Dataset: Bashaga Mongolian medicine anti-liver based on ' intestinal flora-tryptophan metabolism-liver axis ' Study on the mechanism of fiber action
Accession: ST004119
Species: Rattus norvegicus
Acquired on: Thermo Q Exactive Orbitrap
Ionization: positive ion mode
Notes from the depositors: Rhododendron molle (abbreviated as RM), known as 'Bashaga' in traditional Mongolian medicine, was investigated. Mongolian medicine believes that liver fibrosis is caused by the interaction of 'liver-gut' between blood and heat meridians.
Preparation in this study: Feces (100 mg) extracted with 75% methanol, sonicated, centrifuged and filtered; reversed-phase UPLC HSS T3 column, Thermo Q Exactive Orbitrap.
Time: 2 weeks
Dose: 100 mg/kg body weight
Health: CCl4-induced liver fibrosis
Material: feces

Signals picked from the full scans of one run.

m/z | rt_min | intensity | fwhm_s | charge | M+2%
443.3130 | 10.92 | 4.0e5 | 9 | - | -
182.0222 | 10.92 | 3.2e5 | 43 | - | -
382.2429 | 10.92 | 2.8e5 | 36 | - | -
675.4776 | 10.92 | 2.6e5 | 13 | - | -
525.8489 | 10.95 | 2.3e6 | 22 | 2 | -
503.8357 | 10.95 | 2.0e6 | 26 | 2 | -
778.5296 | 10.95 | 1.6e6 | 13 | 1 | -
822.5561 | 10.95 | 1.3e6 | 13 | 1 | -
397.3826 | 10.95 | 9.8e5 | 58 | 1 | -
783.4854 | 10.95 | 6.3e5 | 15 | 1 | -
827.5113 | 10.95 | 6.2e5 | 17 | 1 | -
473.3447 | 10.95 | 5.5e5 | 36 | - | -
437.3034 | 10.95 | 4.6e5 | 13 | - | -
473.3087 | 10.95 | 4.6e5 | 22 | - | -
506.3134 | 10.95 | 4.5e5 | 24 | - | -
550.3393 | 10.95 | 3.8e5 | 13 | - | -
200.2219 | 10.95 | 3.4e5 | 13 | - | -
519.3661 | 10.95 | 3.1e5 | 17 | - | -
345.2036 | 10.95 | 2.9e5 | 58 | - | -
455.3331 | 10.95 | 2.8e5 | 13 | - | -
388.2216 | 10.95 | 2.5e5 | 13 | - | -
533.4195 | 10.95 | 2.5e5 | 15 | - | -
447.3558 | 10.95 | 2.5e5 | 19 | - | -
734.5038 | 10.99 | 2.2e6 | 13 | 1 | 20
282.2790 | 10.99 | 1.8e6 | 9 | - | -
455.3145 | 10.99 | 1.7e6 | 9 | - | -
471.3450 | 10.99 | 1.3e6 | 9 | - | -
513.3373 | 10.99 | 1.2e6 | 19 | 1 | -
439.3184 | 10.99 | 1.2e6 | 15 | - | -
122.0966 | 10.99 | 1.1e6 | 213 | - | -
611.4242 | 10.99 | 8.6e5 | 32 | 1 | -
484.3004 | 10.99 | 4.7e5 | 22 | - | -
492.8447 | 10.99 | 4.5e5 | 34 | - | -
543.3660 | 10.99 | 4.2e5 | 17 | - | -
364.2325 | 10.99 | 3.2e5 | 75 | - | -
470.2750 | 10.99 | 2.8e5 | 52 | - | -
507.2310 | 10.99 | 2.7e5 | 24 | - | -
111.0668 | 10.99 | 2.5e5 | 71 | - | -
423.3253 | 11.03 | 2.3e6 | 13 | - | -
940.6553 | 11.03 | 2.3e6 | 13 | 1 | 19
189.1637 | 11.03 | 1.7e6 | 13 | - | -
200.2274 | 11.03 | 1.5e6 | 56 | - | -
629.4743 | 11.03 | 1.5e6 | 17 | 1 | -
424.3317 | 11.03 | 1.5e6 | 13 | - | -
695.4326 | 11.03 | 1.4e6 | 13 | 1 | -
607.3804 | 11.03 | 1.4e6 | 11 | 1 | -
613.4437 | 11.03 | 1.2e6 | 13 | - | -
984.6819 | 11.03 | 1.2e6 | 13 | 1 | -
217.1951 | 11.03 | 1.2e6 | 11 | - | -
651.4064 | 11.03 | 1.2e6 | 13 | 1 | -
901.5843 | 11.03 | 1.2e6 | 21 | 1 | -
515.3531 | 11.03 | 1.2e6 | 11 | 1 | -
537.3943 | 11.03 | 1.1e6 | 19 | 1 | -
263.2368 | 11.03 | 1.1e6 | 6 | - | -
141.9585 | 11.03 | 1.0e6 | 56 | - | -
633.4695 | 11.03 | 9.2e5 | 13 | - | -
339.1622 | 11.03 | 8.8e5 | 6 | - | -
739.4594 | 11.03 | 8.6e5 | 17 | 1 | -
558.4006 | 11.03 | 7.6e5 | 13 | 1 | -
281.2473 | 11.03 | 6.9e5 | 15 | - | -
203.1794 | 11.03 | 6.7e5 | 13 | - | -
643.4536 | 11.03 | 6.6e5 | 19 | 1 | -
616.4617 | 11.03 | 6.5e5 | 13 | - | -
371.2401 | 11.03 | 6.4e5 | 17 | - | -
661.4635 | 11.03 | 6.4e5 | 26 | 1 | -
631.4536 | 11.03 | 5.6e5 | 22 | - | -
205.1224 | 11.03 | 5.3e5 | 15 | - | -
573.4121 | 11.03 | 5.1e5 | 15 | - | -
445.2767 | 11.03 | 4.8e5 | 30 | - | -
587.4255 | 11.03 | 4.8e5 | 13 | - | -
629.4381 | 11.03 | 4.5e5 | 26 | - | -
398.2410 | 11.03 | 4.4e5 | 105 | - | -
470.8314 | 11.03 | 4.4e5 | 24 | - | -
665.4951 | 11.03 | 4.4e5 | 13 | - | -
228.2322 | 11.03 | 3.8e5 | 19 | - | -
391.2817 | 11.03 | 3.8e5 | 13 | - | -
465.1647 | 11.03 | 3.8e5 | 26 | - | -
989.6363 | 11.03 | 3.7e5 | 9 | - | -
257.2261 | 11.03 | 3.3e5 | 17 | - | -
161.1324 | 11.03 | 3.2e5 | 24 | - | -
571.3975 | 11.03 | 3.2e5 | 15 | - | -
172.9563 | 11.03 | 2.9e5 | 75 | - | -
519.3291 | 11.03 | 2.6e5 | 17 | - | -
270.3001 | 11.03 | 2.3e5 | 32 | - | -
556.3108 | 11.03 | 2.2e5 | 22 | - | -
535.3026 | 11.06 | 2.2e6 | 6 | - | -
481.8226 | 11.06 | 2.2e6 | 28 | 2 | -
527.3545 | 11.06 | 2.0e6 | 9 | - | -
945.6104 | 11.06 | 1.0e6 | 13 | 1 | -
645.4683 | 11.06 | 8.5e5 | 22 | - | -
313.2731 | 11.06 | 8.3e5 | 9 | - | -
663.4219 | 11.06 | 7.6e5 | 24 | 1 | -
175.1482 | 11.06 | 6.5e5 | 17 | - | -
459.8093 | 11.06 | 5.9e5 | 26 | 2 | -
563.3553 | 11.06 | 5.8e5 | 17 | - | -
201.1635 | 11.06 | 4.3e5 | 9 | - | -
475.3026 | 11.06 | 4.3e5 | 15 | - | -
693.4735 | 11.06 | 4.2e5 | 34 | - | -
659.4487 | 11.06 | 4.1e5 | 28 | 1 | -
570.4201 | 11.06 | 3.2e5 | 21 | - | -
611.4640 | 11.06 | 3.1e5 | 17 | - | -
587.3851 | 11.06 | 2.8e5 | 26 | - | -
565.2724 | 11.06 | 2.4e5 | 45 | - | -
475.3777 | 11.10 | 1.2e6 | 9 | - | -
492.4042 | 11.10 | 1.1e6 | 9 | - | -
543.3975 | 11.10 | 8.6e5 | 6 | - | -
169.1222 | 11.10 | 7.7e5 | 9 | - | -
457.3673 | 11.10 | 6.9e5 | 11 | - | -
782.5632 | 11.10 | 5.3e5 | 15 | 1 | -
521.3840 | 11.13 | 1.7e6 | 9 | - | -
354.3726 | 11.13 | 1.6e6 | 13 | - | -
857.5585 | 11.13 | 1.3e6 | 24 | 1 | -
128.9508 | 11.13 | 6.6e5 | 64 | - | -
112.5200 | 11.13 | 5.2e5 | 38 | - | -
123.1169 | 11.13 | 4.5e5 | 58 | - | -
417.3359 | 11.13 | 4.0e5 | 13 | - | -
738.5349 | 11.13 | 3.9e5 | 9 | - | -
462.2868 | 11.13 | 3.6e5 | 28 | - | -
469.3433 | 11.13 | 3.6e5 | 11 | - | -
111.9847 | 11.13 | 3.5e5 | 81 | - | -
419.3516 | 11.13 | 3.4e5 | 11 | - | -
505.3882 | 11.13 | 2.3e5 | 11 | - | -
356.3156 | 11.17 | 1.3e6 | 9 | - | -
813.5318 | 11.17 | 1.2e6 | 24 | 1 | -
319.2628 | 11.17 | 1.1e6 | 13 | - | -
369.2605 | 11.17 | 1.0e6 | 9 | - | -
364.3052 | 11.17 | 7.3e5 | 6 | - | -
414.3033 | 11.17 | 3.3e5 | 13 | - | -
737.5009 | 11.17 | 2.8e5 | 17 | - | -
386.3625 | 11.21 | 7.2e5 | 9 | - | -
477.3578 | 11.24 | 2.3e6 | 8 | 2 | -
725.4800 | 11.24 | 1.2e6 | 13 | 1 | -
479.8344 | 11.24 | 1.1e6 | 8 | 2 | -
769.5055 | 11.24 | 1.0e6 | 19 | 1 | -
936.6807 | 11.24 | 9.0e5 | 8 | - | -
363.2889 | 11.24 | 7.7e5 | 11 | - | -
600.4154 | 11.24 | 6.0e5 | 11 | - | -
451.3172 | 11.24 | 4.5e5 | 8 | - | -
200.2676 | 11.24 | 2.5e5 | 21 | - | -
556.4057 | 11.24 | 2.0e5 | 15 | - | -
676.4987 | 11.28 | 2.2e6 | 19 | 1 | 16
457.8225 | 11.28 | 1.4e6 | 8 | 2 | -
149.1325 | 11.28 | 1.1e6 | 8 | - | -
227.2002 | 11.28 | 9.5e5 | 8 | - | -
135.1168 | 11.28 | 8.6e5 | 8 | - | -
199.1692 | 11.28 | 8.1e5 | 8 | - | -
163.1481 | 11.28 | 8.0e5 | 8 | - | -
185.1536 | 11.28 | 7.3e5 | 6 | - | -
575.4664 | 11.28 | 7.3e5 | 66 | 1 | -
675.4794 | 11.28 | 5.9e5 | 19 | - | -
681.4536 | 11.28 | 5.7e5 | 19 | - | -
195.1744 | 11.28 | 5.5e5 | 8 | - | -
483.3445 | 11.28 | 5.0e5 | 19 | - | -
157.1223 | 11.28 | 3.9e5 | 8 | - | -
121.1013 | 11.28 | 3.8e5 | 17 | - | -
632.4723 | 11.31 | 1.6e6 | 19 | - | -
455.3461 | 11.31 | 1.3e6 | 13 | 2 | -
399.3253 | 11.31 | 1.1e6 | 32 | 1 | -
165.0910 | 11.31 | 9.0e5 | 15 | - | -
637.4264 | 11.31 | 5.2e5 | 23 | - | -
549.3759 | 11.31 | 4.7e5 | 21 | - | -
324.2012 | 11.31 | 4.1e5 | 81 | - | -
593.4016 | 11.31 | 3.6e5 | 21 | - | -
443.3880 | 11.35 | 1.5e6 | 15 | 1 | -
421.3094 | 11.35 | 1.3e6 | 9 | 1 | -
435.8095 | 11.35 | 1.2e6 | 9 | 2 | -
415.3566 | 11.35 | 1.1e6 | 11 | - | -
588.4464 | 11.35 | 9.7e5 | 13 | 1 | -
384.3831 | 11.35 | 5.3e5 | 9 | - | -
810.5592 | 11.35 | 5.1e5 | 9 | - | -
326.3049 | 11.35 | 5.0e5 | 9 | - | -
440.3268 | 11.35 | 5.0e5 | 13 | - | -
584.4216 | 11.35 | 4.0e5 | 19 | - | -
513.3548 | 11.35 | 2.4e5 | 11 | - | -
288.2165 | 11.35 | 1.7e5 | 13 | - | -
584.3995 | 11.38 | 1.4e6 | 9 | - | -
564.8644 | 11.38 | 1.2e6 | 11 | - | -
130.1540 | 11.38 | 7.3e5 | 62 | - | -
544.4204 | 11.38 | 6.6e5 | 23 | 1 | -
587.3806 | 11.38 | 5.8e5 | 13 | - | -
505.3494 | 11.38 | 4.3e5 | 11 | - | -
185.9888 | 11.38 | 2.3e5 | 13 | - | -
409.3822 | 11.38 | 2.2e5 | 9 | - | -
301.1254 | 11.38 | 1.8e5 | 15 | - | -
540.3736 | 11.42 | 2.0e6 | 6 | 2 | -
562.3865 | 11.42 | 1.7e6 | 9 | - | -
765.5279 | 11.42 | 1.7e6 | 9 | - | -
542.8512 | 11.42 | 1.6e6 | 6 | - | -
465.3699 | 11.42 | 1.6e6 | 13 | 1 | -
401.3411 | 11.42 | 1.2e6 | 13 | - | -
407.3667 | 11.42 | 5.8e5 | 11 | - | -
374.2245 | 11.42 | 3.1e5 | 32 | - | -
147.1166 | 11.42 | 1.9e5 | 9 | - | -
263.2366 | 11.46 | 2.0e6 | 8 | - | -
520.8385 | 11.46 | 1.4e6 | 9 | - | -
518.3607 | 11.46 | 1.4e6 | 9 | 2 | -
721.5031 | 11.46 | 1.4e6 | 8 | 1 | -
460.4144 | 11.46 | 1.3e6 | 11 | 1 | -
330.2997 | 11.46 | 1.1e6 | 9 | - | -
383.3304 | 11.46 | 6.3e5 | 26 | - | -
